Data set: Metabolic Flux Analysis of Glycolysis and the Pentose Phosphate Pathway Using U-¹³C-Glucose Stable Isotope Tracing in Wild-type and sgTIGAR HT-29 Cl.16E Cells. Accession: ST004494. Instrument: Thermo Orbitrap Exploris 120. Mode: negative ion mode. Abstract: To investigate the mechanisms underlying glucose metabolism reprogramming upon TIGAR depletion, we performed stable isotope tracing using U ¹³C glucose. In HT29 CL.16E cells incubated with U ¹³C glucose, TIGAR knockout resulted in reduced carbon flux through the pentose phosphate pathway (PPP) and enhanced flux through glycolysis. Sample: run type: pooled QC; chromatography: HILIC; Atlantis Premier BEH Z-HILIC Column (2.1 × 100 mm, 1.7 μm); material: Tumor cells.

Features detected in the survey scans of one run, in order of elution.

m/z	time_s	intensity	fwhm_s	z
826.5968	23	4.4e5	4	-
285.0535	23	4.1e5	2	-
277.1809	23	3.3e5	6	-
679.2807	23	1.3e6	2	1
685.2897	23	1.2e6	2	1
299.3090	23	1.2e6	3	-
295.2956	23	1.1e6	3	-
271.2867	23	1.0e6	3	-
309.1743	23	9.3e5	2	-
307.2642	23	7.8e5	3	-
864.5752	23	7.7e5	3	1
293.2890	23	7.2e5	3	-
559.4705	23	7.2e5	2	-
75.7000	23	6.9e5	2	-
364.2549	23	6.8e5	3	-
533.4552	23	6.8e5	2	-
157.0240	23	6.8e5	1	-
695.3117	23	6.4e5	1	-
866.5905	23	6.3e5	4	1
727.2810	23	6.2e5	2	-
419.2391	23	5.4e5	2	-
472.0655	23	5.4e5	3	-
847.5819	23	3.9e5	2	-
667.2811	23	3.7e5	2	-
372.2755	23	3.3e5	2	-
504.0472	23	2.9e5	2	-
383.2203	23	2.7e5	1	-
379.2255	23	2.5e5	2	-
249.1496	23	1.7e6	2	1
200.0120	23	8.5e5	1	-
804.6122	23	7.6e5	5	-
154.9905	23	5.4e5	3	-
373.0451	23	5.0e5	4	-
607.2605	23	5.0e5	2	-
87.8404	23	3.3e5	2	-
310.2832	23	3.2e5	2	-
361.2359	23	3.0e5	2	-
91.0302	23	1.1e6	1	-
184.9843	23	1.0e6	1	-
269.2799	23	1.0e6	4	-
267.2732	23	8.2e5	4	-
166.0510	23	6.4e5	2	-
158.9391	23	4.3e5	5	-
1013.7970	23	2.6e5	2	-
299.2016	24	1.8e6	3	1
285.2712	24	1.5e6	3	-
748.5283	24	1.2e6	3	1
158.0611	24	1.1e6	1	-
802.5604	24	1.0e6	5	-
269.2710	24	1.0e6	2	-
335.2204	24	9.1e5	3	-
802.5973	24	8.3e5	5	1
251.2016	24	7.2e5	3	-
353.2099	24	6.0e5	2	-
838.5602	24	5.7e5	3	1
800.5822	24	4.9e5	1	-
824.5809	24	4.3e5	4	-
422.3278	24	4.3e5	2	-
193.0870	24	4.2e5	4	-
149.0608	24	2.9e5	4	-
312.2544	24	2.5e5	4	-
765.5270	24	2.2e5	3	-
171.1389	24	1.8e6	1	-
277.2173	24	1.4e6	2	1
357.1496	24	1.2e6	3	-
799.5607	24	1.2e6	3	1
776.5451	24	9.7e5	4	1
814.5605	24	9.2e5	6	-
840.5758	24	8.7e5	4	1
152.0353	24	7.6e5	2	-
793.5352	24	7.6e5	6	-
846.6136	24	6.8e5	6	-
238.0721	24	6.4e5	2	-
187.0976	24	5.8e5	4	-
653.2653	24	5.6e5	2	-
149.0096	24	5.2e5	2	-
774.5661	24	4.9e5	4	-
716.5231	24	4.3e5	4	1
263.2508	24	4.3e5	1	-
812.5445	24	4.3e5	4	-
199.1340	24	4.0e5	3	-
147.0452	24	4.0e5	1	-
786.5290	24	3.5e5	3	-
791.5201	24	3.4e5	5	-
90.8428	24	3.1e5	4	-
722.5327	24	2.9e5	3	-
830.6279	24	2.5e5	3	-
165.0409	24	1.6e6	1	-
356.2628	24	1.4e6	3	1
267.2643	24	1.4e6	3	-
722.5140	24	9.5e5	4	1
773.5464	24	7.3e5	5	-
772.5306	24	6.4e5	2	-
771.5297	24	6.3e5	3	-
87.8406	24	5.9e5	2	-
321.2436	24	4.4e5	3	-
87.9521	24	3.1e5	3	-
390.3225	24	2.8e5	2	-
820.5541	24	2.5e5	5	-
580.2681	24	2.5e5	3	-
